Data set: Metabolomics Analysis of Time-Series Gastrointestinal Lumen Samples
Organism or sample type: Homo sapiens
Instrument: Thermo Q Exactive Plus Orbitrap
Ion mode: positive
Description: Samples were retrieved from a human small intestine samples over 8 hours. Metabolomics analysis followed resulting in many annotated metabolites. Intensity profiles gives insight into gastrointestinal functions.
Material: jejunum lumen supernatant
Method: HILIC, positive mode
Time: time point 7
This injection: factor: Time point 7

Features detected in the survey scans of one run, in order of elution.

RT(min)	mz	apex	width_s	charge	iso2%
5.42	481.328	7.0e5	3	1	-
5.42	376.161	2.3e5	2	-	-
5.42	464.302	2.0e5	4	-	-
5.42	137.046	1.6e6	3	-	-
5.42	214.035	6.4e5	4	-	-
5.42	486.284	2.7e5	3	-	-
5.43	84.081	8.8e5	9	1	-
5.43	197.102	5.3e5	4	-	-
5.43	121.966	3.4e5	32	-	-
5.43	525.355	2.3e5	2	1	-
5.44	506.349	9.7e5	3	1	-
5.44	568.341	8.3e5	2	1	-
5.44	551.407	7.2e5	3	1	-
5.44	528.331	2.9e5	2	1	-
5.44	564.402	2.5e5	2	-	-
5.44	142.004	2.2e5	11	-	-
5.45	88.112	1.7e6	5	1	-
5.45	544.341	1.7e6	2	1	-
5.45	402.286	5.4e5	3	1	-
5.45	275.111	2.4e5	4	-	-
5.45	494.360	2.0e5	8	-	-
5.45	444.381	1.9e5	11	-	-
5.45	546.357	8.9e5	2	1	-
5.45	72.081	5.1e5	2	-	-
5.45	60.064	4.4e5	31	-	-
5.45	259.148	3.6e5	30	-	-
5.45	524.373	2.5e5	2	-	-
5.45	242.160	2.2e5	4	-	-
5.45	570.256	2.1e5	2	-	-
5.46	528.300	4.3e5	6	1	-
5.47	74.097	1.7e6	3	-	-
5.47	469.169	6.1e5	3	1	-
5.47	137.071	3.7e5	7	-	-
5.47	492.245	3.4e5	3	-	-
5.47	464.214	2.5e5	3	-	-
5.47	158.154	2.5e5	3	-	-
5.47	285.134	2.1e5	3	-	-
5.48	542.325	2.5e5	3	-	-
5.49	510.357	1.3e6	3	1	-
5.49	511.305	2.5e5	2	1	-
5.51	499.304	1.3e6	2	-	-
5.51	481.294	7.3e5	2	-	-
5.52	595.351	2.3e6	4	1	8
5.52	545.363	2.3e6	5	1	-
5.52	550.388	3.6e5	2	-	-
5.52	509.289	2.7e5	2	-	-
5.53	517.557	2.3e5	2	-	-
5.53	129.330	1.1e6	3	-	-
5.53	558.359	1.1e6	3	1	-
5.53	116.069	9.9e5	3	1	-
5.53	91.054	8.2e5	3	-	-
5.53	129.334	7.4e5	3	-	-
5.53	105.070	6.3e5	3	-	-
5.53	116.071	6.2e5	3	-	-
5.53	120.571	5.1e5	3	-	-
5.53	126.022	4.4e5	3	-	-
5.53	119.086	3.7e5	3	-	-
5.53	129.581	3.4e5	3	-	-
5.53	120.574	3.3e5	3	-	-
5.53	517.117	3.1e5	3	1	-
5.53	499.321	3.1e5	3	-	-
5.53	116.319	2.7e5	3	-	-
5.53	128.062	2.6e5	2	-	-
5.53	133.101	2.3e5	2	-	-
5.53	129.584	2.3e5	2	-	-
5.53	129.070	2.2e5	1	-	-
5.53	115.054	2.1e5	2	-	-
5.54	125.074	1.0e6	2	-	-
5.54	485.289	8.8e5	3	1	-
5.54	522.288	6.5e5	7	1	-
5.54	544.342	6.5e5	4	-	-
5.54	125.076	6.2e5	3	-	-
5.54	494.325	5.1e5	3	1	-
5.54	500.101	3.3e5	2	-	-
5.54	125.325	3.1e5	2	-	-
5.54	517.537	2.5e5	2	-	-
5.54	568.341	2.0e5	3	-	-
5.55	548.372	2.1e5	1	-	-
5.56	593.335	9.2e5	3	1	-
5.56	591.320	6.1e5	4	1	-
5.56	131.091	4.1e5	2	-	-
5.56	515.317	2.8e5	3	-	-
5.56	131.094	2.3e5	1	-	-
5.56	270.155	2.1e5	3	-	-
5.56	498.290	5.4e5	2	-	-
5.56	400.282	3.1e5	2	-	-
5.56	416.302	3.1e5	4	-	-
5.56	253.129	2.7e5	3	-	-
5.56	480.279	2.3e5	3	-	-
5.57	741.279	5.1e5	3	1	-
5.57	130.587	3.9e5	2	-	-
5.57	495.381	3.4e5	3	-	-
5.57	298.187	2.8e5	2	-	-
5.57	130.590	2.4e5	2	-	-
5.58	448.307	7.3e5	3	1	-
5.58	214.150	4.4e5	9	-	-
5.58	430.296	4.2e5	3	1	-
5.58	580.410	2.3e5	2	-	-
5.59	74.097	1.5e6	2	-	-
5.59	127.587	3.0e5	2	-	-
5.59	568.410	1.9e5	2	-	-
5.60	130.083	3.6e5	2	-	-
5.60	542.322	2.9e5	2	-	-
5.60	130.086	2.5e5	2	-	-
5.60	436.218	2.2e5	2	-	-
5.60	464.252	2.1e5	3	-	-
5.60	573.358	2.0e5	3	-	-
5.61	508.341	6.3e5	2	1	-
5.61	578.394	3.8e5	2	-	-
5.62	124.086	1.6e6	2	-	-
5.62	84.081	8.1e5	11	-	-
5.62	124.333	7.4e5	2	-	-
5.62	465.251	7.3e5	3	1	-
5.62	540.378	5.8e5	2	-	-
5.62	184.074	5.1e5	3	-	-
5.62	124.087	4.8e5	13	-	-
5.62	124.336	4.3e5	2	-	-
5.62	402.286	3.0e5	2	-	-
5.62	98.984	2.5e5	3	-	-
5.62	125.000	2.5e5	2	-	-
5.62	86.097	2.0e5	3	-	-
5.63	534.297	3.8e5	2	1	-
5.63	304.177	2.1e5	3	-	-
5.63	202.181	2.0e5	4	-	-
5.63	77.995	1.9e5	2	-	-
5.63	226.217	1.9e5	39	-	-
5.63	74.097	1.5e6	3	-	-
5.63	60.045	1.0e6	5	-	-
5.63	358.271	1.0e6	3	1	-
5.63	480.309	6.3e5	2	1	-
5.63	503.316	2.6e5	2	-	-
5.64	214.146	6.9e5	13	-	-
5.64	436.198	4.4e5	2	-	-
5.64	252.087	2.8e5	3	-	-
5.65	515.316	3.3e5	3	-	-
5.65	598.327	1.9e5	2	-	-
5.66	558.347	2.2e6	2	1	-
5.66	540.337	2.2e6	2	1	-
5.66	603.406	1.8e6	2	1	-
5.66	522.326	1.8e6	2	1	-
5.66	504.315	1.3e6	2	1	-
5.66	648.464	7.4e5	2	1	-
5.66	580.329	5.2e5	2	1	-
5.66	63.929	4.0e5	2	-	-
5.66	346.150	3.6e5	3	-	-
5.66	449.146	2.3e5	3	-	-
5.66	303.087	2.0e5	3	-	-
5.66	578.374	1.9e5	2	-	-
5.67	478.294	1.9e6	2	1	-
5.67	169.258	1.3e6	4	-	-
5.67	611.199	1.1e6	3	1	-
5.67	526.266	1.1e6	2	1	-
5.67	66.116	6.6e5	4	-	-
5.67	523.352	5.5e5	2	-	-
5.67	306.280	5.2e5	2	-	-
5.67	492.309	2.1e5	2	-	-
5.67	376.161	2.1e5	3	-	-
5.67	139.123	2.1e5	8	-	-
5.67	498.290	2.0e5	2	-	-
5.67	84.126	4.4e5	4	-	-
5.67	68.130	3.5e5	4	-	-
5.67	134.060	2.9e5	3	-	-
5.67	326.038	1.9e5	3	-	-
5.67	550.360	1.9e5	2	-	-
5.68	199.083	7.8e5	3	-	-
5.68	359.182	5.6e5	2	-	-
5.68	558.256	5.1e5	4	1	-
5.68	181.073	3.4e5	3	-	-
5.68	552.209	3.0e5	2	-	-
5.68	360.130	2.4e5	3	-	-
5.68	448.307	2.3e5	6	-	-
5.68	596.308	2.0e5	3	-	-
5.68	466.317	2.0e5	3	-	-
5.69	102.128	1.3e6	5	-	-
5.69	432.187	4.5e5	4	1	-
5.69	454.294	4.5e5	2	1	-
5.69	160.201	3.2e5	3	-	-
5.69	586.288	2.6e5	3	1	-
5.70	88.112	9.9e5	6	-	-
5.70	180.088	6.0e5	3	-	-
5.70	476.278	3.6e5	2	-	-
5.70	563.212	2.6e5	3	1	-
5.70	424.320	2.1e5	2	-	-
5.71	279.171	1.6e6	3	1	-
5.71	370.184	3.3e5	3	-	-
5.71	374.255	1.9e5	3	-	-
5.72	247.145	6.3e5	3	1	-
5.72	548.344	5.0e5	2	1	-
5.72	356.169	2.1e5	3	-	-
5.73	76.076	2.0e6	2	1	-
5.73	60.045	9.9e5	3	-	-
5.73	338.182	2.7e5	3	-	-
5.73	556.241	2.2e5	2	-	-
5.73	198.177	1.9e5	7	-	-
5.74	556.332	1.5e6	2	1	7
5.74	538.321	3.0e5	2	1	-
5.74	578.314	2.8e5	2	1	-
5.74	601.390	2.1e5	2	-	-
5.74	139.025	2.0e5	6	-	-
5.75	214.081	1.4e6	75	-	-
